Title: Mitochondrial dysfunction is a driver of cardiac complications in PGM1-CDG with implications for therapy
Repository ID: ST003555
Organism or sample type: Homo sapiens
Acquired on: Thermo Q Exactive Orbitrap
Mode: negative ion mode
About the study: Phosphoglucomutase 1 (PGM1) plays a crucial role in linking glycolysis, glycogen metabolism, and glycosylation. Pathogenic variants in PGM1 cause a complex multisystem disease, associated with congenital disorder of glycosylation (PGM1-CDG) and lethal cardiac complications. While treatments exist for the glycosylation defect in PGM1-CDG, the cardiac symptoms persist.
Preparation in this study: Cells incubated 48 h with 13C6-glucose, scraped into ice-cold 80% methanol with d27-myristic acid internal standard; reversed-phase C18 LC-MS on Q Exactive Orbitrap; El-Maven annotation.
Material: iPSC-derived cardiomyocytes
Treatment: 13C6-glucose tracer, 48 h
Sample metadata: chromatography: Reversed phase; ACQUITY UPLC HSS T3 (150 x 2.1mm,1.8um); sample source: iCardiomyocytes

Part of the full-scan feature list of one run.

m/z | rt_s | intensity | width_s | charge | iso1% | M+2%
321.254 | 1659 | 1.2e6 | 11 | - | - | -
294.207 | 1660 | 1.6e6 | 13 | 1 | 16 | -
357.311 | 1661 | 5.2e5 | 16 | - | - | -
394.260 | 1662 | 2.6e6 | 14 | 1 | 25 | -
316.249 | 1662 | 1.8e6 | 13 | 1 | 20 | -
437.339 | 1663 | 1.4e6 | 26 | 1 | 28 | -
283.191 | 1663 | 8.4e5 | 10 | - | - | -
421.271 | 1663 | 5.5e5 | 21 | - | - | -
271.191 | 1663 | 5.1e5 | 10 | - | - | -
408.309 | 1664 | 9.7e5 | 14 | 1 | 23 | -
564.439 | 1664 | 6.6e5 | 8 | 1 | 40 | -
366.228 | 1664 | 5.7e5 | 159 | - | - | -
279.208 | 1665 | 1.1e6 | 17 | 1 | 19 | -
565.423 | 1665 | 1.9e6 | 6 | 1 | 31 | -
579.511 | 1665 | 6.3e5 | 9 | - | - | -
73.030 | 1666 | 2.5e6 | 186 | - | - | -
364.210 | 1666 | 1.9e6 | 11 | 1 | 20 | -
614.483 | 1666 | 4.9e5 | 10 | - | - | -
192.139 | 1666 | 7.0e6 | 14 | 1 | 12 | -
279.244 | 1666 | 1.3e6 | 14 | 1 | 21 | -
268.155 | 1666 | 5.4e5 | 17 | - | - | -
338.233 | 1667 | 5.6e6 | 13 | 1 | 21 | -
272.223 | 1667 | 3.6e6 | 14 | - | - | -
282.215 | 1667 | 5.4e5 | 7 | - | - | -
358.259 | 1668 | 2.7e6 | 14 | 1 | 19 | -
337.249 | 1668 | 2.2e6 | 14 | 1 | 23 | -
172.134 | 1668 | 2.1e6 | 13 | - | - | -
395.364 | 1668 | 5.0e5 | 18 | - | - | -
75.009 | 1669 | 3.4e6 | 2 | - | - | -
89.025 | 1669 | 3.0e6 | 2 | - | - | -
242.213 | 1669 | 1.4e6 | 3 | - | - | -
117.019 | 1669 | 1.3e6 | 2 | - | - | -
256.228 | 1669 | 1.2e6 | 17 | - | - | -
273.226 | 1669 | 6.5e5 | 12 | - | - | -
409.343 | 1669 | 9.5e6 | 13 | 1 | 26 | 3
345.239 | 1669 | 5.1e5 | 18 | - | - | -
250.145 | 1670 | 8.8e5 | 18 | - | - | -
239.165 | 1670 | 5.7e5 | 12 | - | - | -
497.168 | 1671 | 9.0e5 | 14 | - | - | -
332.186 | 1672 | 1.3e6 | 20 | 1 | 21 | -
295.239 | 1672 | 1.0e6 | 21 | - | - | -
373.270 | 1672 | 6.9e5 | 32 | - | - | -
307.202 | 1672 | 6.3e5 | 13 | - | - | -
238.258 | 1672 | 6.5e5 | 21 | - | - | -
371.327 | 1672 | 6.1e5 | 16 | - | - | -
426.322 | 1672 | 5.7e5 | 12 | - | - | -
288.218 | 1673 | 6.9e5 | 13 | - | - | -
294.218 | 1673 | 6.2e5 | 13 | - | - | -
313.213 | 1674 | 1.1e6 | 14 | - | - | -
248.080 | 1674 | 1.1e6 | 2 | - | - | -
397.271 | 1675 | 9.0e5 | 47 | - | - | -
335.270 | 1675 | 8.6e5 | 45 | - | - | -
366.265 | 1676 | 5.6e5 | 13 | - | - | -
427.318 | 1676 | 8.1e5 | 32 | 1 | 26 | -
498.355 | 1677 | 1.0e6 | 11 | 1 | 27 | -
294.243 | 1677 | 8.4e5 | 10 | - | - | -
445.200 | 1677 | 6.6e5 | 10 | - | - | -
395.291 | 1677 | 3.2e6 | 19 | 1 | 23 | -
437.302 | 1677 | 1.1e6 | 20 | 1 | 28 | -
484.413 | 1678 | 6.8e5 | 13 | - | - | -
382.259 | 1681 | 7.7e5 | 31 | - | - | -
308.223 | 1681 | 2.4e6 | 14 | 1 | 21 | -
190.258 | 1681 | 1.1e6 | 10 | - | - | -
103.040 | 1683 | 6.2e6 | 17 | 1 | 5 | -
343.259 | 1683 | 5.0e6 | 12 | 1 | 19 | -
283.239 | 1683 | 3.3e6 | 12 | 1 | 16 | -
383.327 | 1683 | 8.1e5 | 14 | 1 | 29 | -
323.233 | 1683 | 3.6e6 | 10 | 1 | 19 | -
383.255 | 1683 | 2.3e6 | 12 | 1 | 23 | -
360.238 | 1683 | 7.8e5 | 16 | - | - | -
302.233 | 1683 | 5.3e5 | 10 | - | - | -
396.275 | 1684 | 1.6e6 | 25 | 1 | 24 | 14
259.181 | 1684 | 9.3e5 | 11 | - | - | -
359.254 | 1684 | 2.2e6 | 14 | - | - | -
357.239 | 1684 | 1.6e6 | 13 | 1 | 18 | -
412.318 | 1685 | 4.7e5 | 14 | - | - | -
263.213 | 1685 | 6.2e6 | 10 | 1 | 16 | -
338.233 | 1686 | 7.6e6 | 10 | 1 | 20 | -
355.259 | 1686 | 2.9e6 | 26 | 1 | 19 | -
413.302 | 1686 | 2.7e6 | 18 | 1 | 25 | -
353.280 | 1686 | 2.1e6 | 17 | 1 | 20 | -
360.258 | 1686 | 4.7e5 | 15 | - | - | -
194.155 | 1686 | 4.6e5 | 22 | - | - | -
249.150 | 1687 | 1.5e6 | 10 | 1 | 15 | -
207.150 | 1687 | 6.0e5 | 19 | - | - | -
320.223 | 1687 | 1.5e6 | 33 | 1 | 23 | -
479.313 | 1687 | 1.2e6 | 19 | - | - | -
262.181 | 1687 | 1.1e6 | 24 | - | - | -
171.139 | 1688 | 5.2e6 | 14 | 1 | 12 | -
317.200 | 1688 | 8.9e5 | 8 | - | - | -
281.223 | 1688 | 1.3e7 | 10 | 1 | 18 | -
142.124 | 1688 | 1.2e7 | 3 | - | - | -
341.244 | 1688 | 1.2e7 | 10 | 1 | 20 | -
311.270 | 1688 | 9.4e5 | 16 | - | - | -
383.291 | 1688 | 5.8e5 | 24 | - | - | -
508.376 | 1688 | 4.7e5 | 12 | - | - | -
327.228 | 1689 | 7.5e5 | 13 | - | - | -
244.192 | 1689 | 5.0e5 | 11 | - | - | -
252.197 | 1689 | 5.7e6 | 13 | 1 | 15 | -
250.181 | 1689 | 9.9e5 | 24 | - | - | -
330.228 | 1690 | 3.4e6 | 16 | - | - | -
428.313 | 1690 | 9.0e5 | 16 | - | - | -
583.434 | 1691 | 6.3e5 | 6 | - | - | -
248.165 | 1691 | 1.5e7 | 11 | 1 | 17 | -
183.139 | 1691 | 2.0e6 | 13 | 1 | 12 | -
456.308 | 1691 | 4.7e5 | 9 | - | - | -
139.077 | 1692 | 8.7e6 | 11 | 1 | 8 | -
328.212 | 1692 | 8.1e6 | 14 | 1 | 18 | 3
509.360 | 1692 | 5.2e6 | 12 | 1 | 27 | -
565.423 | 1692 | 2.2e6 | 6 | 1 | 38 | -
384.239 | 1692 | 9.3e5 | 15 | 1 | 23 | -
386.254 | 1692 | 8.7e5 | 15 | - | - | -
111.082 | 1692 | 8.3e5 | 17 | - | - | -
283.204 | 1692 | 6.0e5 | 11 | - | - | -
437.339 | 1692 | 4.8e5 | 14 | - | - | -
531.381 | 1692 | 4.7e5 | 7 | - | - | -
318.184 | 1692 | 6.9e6 | 11 | 1 | 18 | 31
299.234 | 1692 | 5.9e6 | 13 | 1 | 17 | -
126.093 | 1692 | 8.5e5 | 13 | - | - | -
268.228 | 1693 | 1.7e6 | 16 | 1 | 17 | -
370.223 | 1693 | 1.6e6 | 13 | - | - | -
331.231 | 1693 | 6.7e5 | 14 | - | - | -
398.255 | 1693 | 6.7e5 | 20 | - | - | -
328.249 | 1693 | 8.5e6 | 13 | 1 | 19 | -
409.307 | 1695 | 1.0e7 | 9 | 1 | 23 | 3
692.522 | 1695 | 8.8e5 | 6 | 1 | 42 | -
567.439 | 1695 | 5.9e5 | 11 | 1 | 40 | -
417.276 | 1695 | 5.6e5 | 29 | - | - | -
511.376 | 1695 | 1.0e6 | 17 | 1 | 30 | -
309.254 | 1695 | 8.0e5 | 13 | - | - | -
324.217 | 1696 | 3.2e6 | 13 | 1 | 20 | -
265.228 | 1696 | 2.2e6 | 14 | 1 | 15 | -
320.199 | 1696 | 1.6e6 | 18 | 1 | 16 | 28
325.249 | 1696 | 5.0e6 | 12 | 1 | 21 | -
282.216 | 1696 | 9.4e5 | 9 | - | - | -
282.201 | 1696 | 8.2e5 | 7 | - | - | -
427.282 | 1697 | 2.5e6 | 16 | 1 | 25 | -
252.160 | 1697 | 2.0e6 | 12 | 1 | 17 | -
368.244 | 1697 | 1.3e6 | 71 | 1 | 21 | -
409.271 | 1697 | 8.3e5 | 35 | - | - | -
347.233 | 1697 | 5.8e5 | 12 | - | - | -
328.223 | 1698 | 1.4e6 | 14 | 1 | 21 | -
337.285 | 1700 | 3.9e6 | 12 | 1 | 21 | -
310.238 | 1700 | 3.3e6 | 10 | 1 | 16 | -
220.134 | 1700 | 1.6e6 | 12 | - | - | -
264.197 | 1701 | 5.8e6 | 14 | 1 | 17 | -
309.207 | 1701 | 1.8e6 | 10 | 1 | 19 | -
358.259 | 1702 | 4.4e6 | 15 | 1 | 21 | -
361.270 | 1702 | 6.9e5 | 11 | - | - | -
285.207 | 1703 | 2.3e6 | 10 | 1 | 18 | -
294.207 | 1703 | 1.2e6 | 15 | 1 | 17 | -
287.234 | 1703 | 4.6e5 | 10 | - | - | -
463.318 | 1704 | 1.5e6 | 15 | 1 | 30 | -
371.327 | 1705 | 4.5e6 | 13 | 1 | 23 | -
332.223 | 1706 | 1.3e6 | 13 | 1 | 26 | -
169.018 | 1706 | 1.2e6 | 312 | - | - | -
419.105 | 1706 | 7.3e5 | 38 | - | - | -
392.364 | 1706 | 7.3e5 | 10 | 1 | 31 | -
452.386 | 1706 | 6.3e5 | 10 | - | - | -
314.233 | 1708 | 4.5e6 | 10 | 1 | 17 | -
270.207 | 1708 | 1.9e6 | 13 | 1 | 13 | -
407.291 | 1708 | 1.6e6 | 16 | 1 | 26 | -
254.213 | 1708 | 9.1e5 | 10 | - | - | -
425.302 | 1709 | 4.2e6 | 10 | 1 | 22 | -
351.265 | 1710 | 1.6e7 | 11 | 1 | 22 | -
387.242 | 1710 | 4.8e5 | 17 | - | - | -
128.108 | 1710 | 2.2e6 | 14 | - | - | -
222.150 | 1710 | 1.4e6 | 14 | 1 | 14 | -
130.944 | 1711 | 1.6e7 | 3 | - | - | -
393.348 | 1712 | 5.1e6 | 16 | 1 | 26 | 4
269.212 | 1712 | 1.4e6 | 11 | 1 | 17 | -
429.325 | 1712 | 7.4e5 | 10 | 1 | 36 | -
349.285 | 1712 | 7.1e5 | 18 | - | - | -
326.222 | 1712 | 6.0e5 | 6 | - | - | -
355.296 | 1712 | 5.9e5 | 12 | - | - | -
453.370 | 1712 | 9.6e6 | 13 | 1 | 29 | 3
435.323 | 1712 | 4.9e5 | 12 | - | - | -
257.212 | 1713 | 6.5e5 | 7 | - | - | -
312.218 | 1714 | 2.5e6 | 16 | - | - | -
533.433 | 1714 | 7.8e5 | 10 | 1 | 38 | -
453.297 | 1714 | 8.5e5 | 16 | 1 | 31 | -
467.313 | 1714 | 5.5e5 | 21 | - | - | -
266.212 | 1715 | 1.3e7 | 14 | 1 | 17 | -
185.155 | 1715 | 2.4e6 | 14 | 1 | 12 | -
393.275 | 1715 | 2.1e6 | 14 | 1 | 25 | -
302.189 | 1715 | 1.6e6 | 14 | 1 | 24 | 36
399.242 | 1715 | 4.7e5 | 5 | - | - | -
423.286 | 1716 | 1.6e6 | 12 | 1 | 24 | -
363.265 | 1716 | 1.4e6 | 12 | 1 | 28 | -
451.318 | 1716 | 1.0e6 | 25 | 1 | 35 | -
195.139 | 1716 | 4.8e5 | 12 | - | - | -
362.197 | 1717 | 9.2e5 | 11 | - | - | -
233.155 | 1718 | 5.3e6 | 13 | 1 | 17 | -
346.202 | 1718 | 3.4e6 | 13 | 1 | 23 | -
370.259 | 1719 | 1.8e6 | 12 | 1 | 21 | -
309.254 | 1719 | 9.2e5 | 14 | - | - | -
326.241 | 1719 | 5.2e5 | 14 | - | - | -
369.275 | 1719 | 4.3e6 | 15 | 1 | 22 | -
411.286 | 1719 | 2.6e6 | 58 | 1 | 28 | -
477.334 | 1719 | 1.8e6 | 12 | 1 | 29 | -
